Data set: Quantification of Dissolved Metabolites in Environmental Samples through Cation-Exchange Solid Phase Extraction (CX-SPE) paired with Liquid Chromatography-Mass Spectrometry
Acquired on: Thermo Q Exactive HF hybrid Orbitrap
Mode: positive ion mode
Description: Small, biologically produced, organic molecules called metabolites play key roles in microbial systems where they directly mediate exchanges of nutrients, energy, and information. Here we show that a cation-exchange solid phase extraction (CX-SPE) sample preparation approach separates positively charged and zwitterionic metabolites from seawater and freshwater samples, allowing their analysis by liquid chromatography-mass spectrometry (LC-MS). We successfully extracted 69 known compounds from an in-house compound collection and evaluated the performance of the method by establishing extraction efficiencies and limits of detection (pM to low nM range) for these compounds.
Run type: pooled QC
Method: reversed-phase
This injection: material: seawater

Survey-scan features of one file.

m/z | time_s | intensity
271.227 | 622 | 3.9e5
188.564 | 623 | 3.1e5
223.033 | 623 | 6.2e4
102.092 | 623 | 1.4e5
101.768 | 623 | 5.5e4
219.175 | 624 | 2.5e5
102.028 | 625 | 1.3e5
300.290 | 625 | 6.8e4
122.539 | 625 | 6.6e4
294.207 | 625 | 6.0e4
249.185 | 625 | 3.4e5
376.212 | 625 | 6.7e4
380.078 | 626 | 1.0e5
181.014 | 626 | 5.7e4
293.212 | 626 | 1.6e5
502.242 | 627 | 2.8e5
564.239 | 627 | 7.3e4
219.115 | 627 | 6.7e4
198.602 | 627 | 5.5e4
102.027 | 628 | 9.0e4
461.215 | 628 | 7.1e4
124.041 | 628 | 1.2e5
402.250 | 629 | 8.3e4
327.253 | 630 | 2.7e5
188.564 | 630 | 2.7e5
347.212 | 630 | 1.4e5
437.175 | 630 | 7.7e4
556.443 | 631 | 2.4e5
600.469 | 631 | 1.1e5
181.014 | 631 | 6.3e4
198.092 | 631 | 5.6e4
512.417 | 631 | 4.3e5
233.136 | 631 | 6.9e4
299.258 | 631 | 6.4e4
327.078 | 632 | 4.5e5
372.136 | 632 | 1.4e5
281.248 | 632 | 9.2e4
473.346 | 632 | 7.0e4
438.083 | 632 | 5.7e4
407.337 | 632 | 7.4e4
